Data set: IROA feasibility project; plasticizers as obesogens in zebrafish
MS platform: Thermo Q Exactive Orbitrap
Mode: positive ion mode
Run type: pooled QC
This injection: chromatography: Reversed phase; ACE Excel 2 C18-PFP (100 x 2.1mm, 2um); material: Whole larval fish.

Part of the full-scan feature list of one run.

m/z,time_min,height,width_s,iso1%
137.096,8.83,3.5e5,2,10
147.062,8.83,2.3e5,2,-
119.086,8.83,1.8e5,2,-
158.570,8.83,1.7e5,2,15
146.060,8.84,1.7e5,2,-
329.157,8.84,4.5e5,3,15
180.049,8.84,3.8e5,2,15
159.536,8.84,2.3e5,2,14
279.083,8.84,1.8e5,2,13
168.541,8.84,3.2e5,2,18
313.162,8.85,1.8e5,3,18
153.091,8.85,6.3e5,3,10
235.094,8.86,3.1e5,2,14
209.117,8.86,1.3e5,5,15
285.130,8.86,1.6e5,3,13
251.126,8.87,1.5e5,4,13
139.076,8.88,6.3e5,3,9
253.104,8.88,2.5e5,4,15
471.737,8.88,1.4e5,2,48
231.123,8.88,1.4e5,2,14
256.014,8.89,1.2e6,2,9
92.522,8.90,3.8e5,46,-
238.107,8.90,2.7e5,2,14
245.137,8.90,1.8e5,2,11
89.507,8.90,1.8e5,8,-
283.007,8.91,5.3e5,2,12
216.159,8.92,1.5e5,2,14
201.112,8.92,2.4e5,5,-
213.112,8.92,1.5e5,6,14
179.063,8.92,1.4e5,3,-
341.157,8.93,1.9e5,3,16
313.154,8.93,1.6e5,2,18
217.107,8.93,3.9e5,3,11
239.088,8.93,6.4e5,2,10
271.115,8.93,5.4e5,2,12
155.107,8.94,5.8e5,3,10
137.096,8.95,2.2e5,2,11
196.060,8.95,7.2e5,2,10
121.028,8.95,2.6e5,2,-
264.196,8.95,2.0e5,2,17
91.024,8.95,1.7e5,46,-
158.534,8.95,1.7e5,2,16
213.160,8.96,1.6e5,3,12
331.208,8.96,1.4e5,5,17
190.084,8.96,4.9e5,2,10
167.107,8.96,3.8e5,3,11
452.739,8.96,3.3e5,4,59
185.128,8.96,3.2e5,2,9
168.102,8.96,2.1e5,2,11
110.020,8.97,1.4e6,148,-
89.507,8.97,1.8e5,10,-
309.226,8.97,1.7e5,4,15
256.110,8.97,1.4e6,2,13
129.127,8.97,7.1e5,3,8
238.099,8.97,2.0e5,2,18
111.117,8.97,1.9e5,2,9
285.130,8.97,1.8e5,3,15
153.054,8.98,2.7e5,6,8
304.211,8.99,5.3e5,2,17
229.143,8.99,2.3e5,2,-
102.535,9.00,1.3e6,46,-
122.547,9.00,1.2e6,23,-
94.045,9.00,6.2e5,47,-
125.060,9.00,1.5e5,3,-
181.086,9.01,2.0e5,2,13
199.096,9.02,2.0e5,3,11
165.067,9.02,2.6e5,2,13
123.080,9.02,1.0e6,2,5
260.185,9.02,9.5e5,2,14
255.158,9.02,3.3e5,2,14
329.127,9.02,1.5e5,2,19
213.112,9.03,1.3e6,2,13
230.138,9.03,1.0e6,2,13
258.169,9.03,9.8e5,2,14
173.117,9.03,8.5e5,2,10
291.179,9.03,7.9e5,2,16
174.072,9.03,6.3e5,2,15
141.091,9.03,5.3e5,3,8
244.154,9.03,3.2e5,2,14
195.101,9.03,1.9e5,5,11
185.023,9.04,1.4e5,47,-
139.111,9.04,1.2e6,2,10
207.158,9.04,3.0e5,2,11
121.101,9.04,1.4e5,2,-
148.070,9.04,3.0e5,2,-
139.076,9.04,1.9e5,3,-
329.156,9.05,4.5e5,3,14
178.087,9.05,1.5e5,3,14
143.106,9.06,1.6e5,4,-
137.096,9.06,6.3e5,2,11
138.057,9.06,1.5e5,2,-
155.107,9.06,1.0e6,4,10
119.086,9.06,1.4e5,3,12
97.991,9.06,1.4e5,93,-
147.062,9.06,1.4e5,4,-
304.211,9.07,1.8e5,2,19
139.018,9.07,1.4e5,48,-
239.088,9.08,1.8e5,2,16
265.104,9.09,5.0e5,2,13
243.122,9.09,2.1e5,2,13
